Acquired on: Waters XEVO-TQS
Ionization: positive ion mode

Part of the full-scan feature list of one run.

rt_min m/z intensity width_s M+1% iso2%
4.70 299.155 4.5e7 20 - -
4.70 299.029 4.5e7 22 29 -
4.70 298.840 4.1e7 22 - -
4.70 298.903 3.9e7 24 - -
4.70 298.714 3.4e7 20 - -
4.70 298.588 3.0e7 22 - -
4.70 282.138 2.7e7 92 - -
4.70 298.525 2.2e7 18 - -
4.70 320.837 8.6e6 24 - -
4.70 283.461 8.4e6 16 - -
4.73 263.229 2.8e7 36 - -
4.73 263.040 2.7e7 38 - -
4.73 263.103 2.6e7 36 - -
4.73 263.166 2.5e7 34 - -
4.73 263.292 2.4e7 34 - -
4.73 263.355 2.2e7 38 - -
4.73 243.185 1.9e7 36 - -
4.73 243.059 1.9e7 36 - -
4.73 243.248 1.9e7 38 - -
4.73 242.933 1.9e7 36 - -
4.73 242.870 1.9e7 38 - -
4.73 243.311 1.8e7 34 - -
4.73 263.418 1.8e7 40 - -
4.73 242.996 1.8e7 36 44 -
4.73 242.744 1.7e7 32 - -
4.73 242.807 1.7e7 34 - -
4.73 263.481 1.6e7 34 - -
4.73 243.374 1.4e7 38 - -
4.73 260.456 1.3e7 28 - -
4.73 242.555 1.1e7 26 - -
4.73 321.215 9.4e6 24 - -
4.73 376.678 7.8e6 28 - -
4.73 195.155 7.1e6 10 - -
4.76 168.429 2.4e7 26 - -
4.76 279.995 1.9e7 72 - -
4.76 243.122 1.8e7 36 - -
4.76 242.681 1.7e7 44 - -
4.76 242.618 1.4e7 32 - -
4.76 131.490 8.1e6 38 - -
4.80 243.437 1.2e7 28 - -
4.83 168.114 4.1e7 26 - -
4.83 168.177 4.0e7 26 - -
4.83 168.303 3.8e7 26 - -
4.83 167.672 3.3e7 24 - -
4.83 150.527 7.6e6 12 - -
4.86 251.694 1.7e7 24 - -
4.86 459.554 8.6e6 92 - -
4.90 252.199 2.0e7 24 - -
4.90 252.073 2.0e7 24 - -
4.90 252.136 2.0e7 24 - -
4.90 251.820 1.9e7 22 - -
4.90 251.947 1.9e7 26 - -
4.90 252.010 1.8e7 26 - -
4.90 251.757 1.8e7 26 - -
4.90 251.884 1.8e7 28 - -
4.90 251.631 1.6e7 24 - -
4.90 252.451 1.3e7 26 - -
4.90 251.568 1.2e7 20 - -
4.93 252.325 1.9e7 24 - -
4.93 252.262 1.8e7 26 - -
4.93 97.009 1.6e7 18 - -
4.93 96.946 1.6e7 18 - -
4.93 97.072 1.6e7 20 - -
4.93 279.616 1.5e7 66 - -
4.93 97.135 1.5e7 20 - -
4.93 96.883 1.5e7 18 - -
4.93 252.388 1.5e7 26 - -
4.93 96.819 1.4e7 18 - -
4.93 97.261 1.4e7 18 - -
4.93 97.198 1.4e7 20 - -
4.93 97.324 1.3e7 18 - -
4.93 96.693 1.3e7 16 - -
4.93 96.756 1.3e7 16 - -
4.93 96.630 1.1e7 16 - -
4.96 201.143 6.2e7 8 - -
4.96 201.206 6.1e7 8 - -
4.96 201.017 5.9e7 8 - -
4.96 201.269 5.9e7 8 - -
4.96 200.954 5.6e7 8 - -
4.96 200.828 5.5e7 8 - -
4.96 200.765 5.4e7 8 - -
4.96 201.332 5.3e7 8 - -
4.96 200.891 5.3e7 8 - -
4.96 200.702 4.8e7 8 - -
4.96 201.395 4.4e7 8 - -
4.96 200.639 4.0e7 8 - -
4.96 200.576 2.8e7 8 - -
5.00 459.302 7.2e6 94 - -
5.03 82.573 5.1e7 8 - -
5.03 83.392 4.9e7 8 - -
5.03 69.082 4.4e7 10 - -
5.03 69.019 4.4e7 10 - -
5.03 68.956 4.4e7 10 - -
5.03 68.893 4.4e7 10 - -
5.03 69.208 4.1e7 10 - -
5.03 69.145 4.0e7 10 - -
5.03 68.830 3.8e7 10 - -
5.03 68.767 3.8e7 10 - -
5.03 68.704 3.7e7 10 - -
5.03 69.271 3.6e7 10 - -
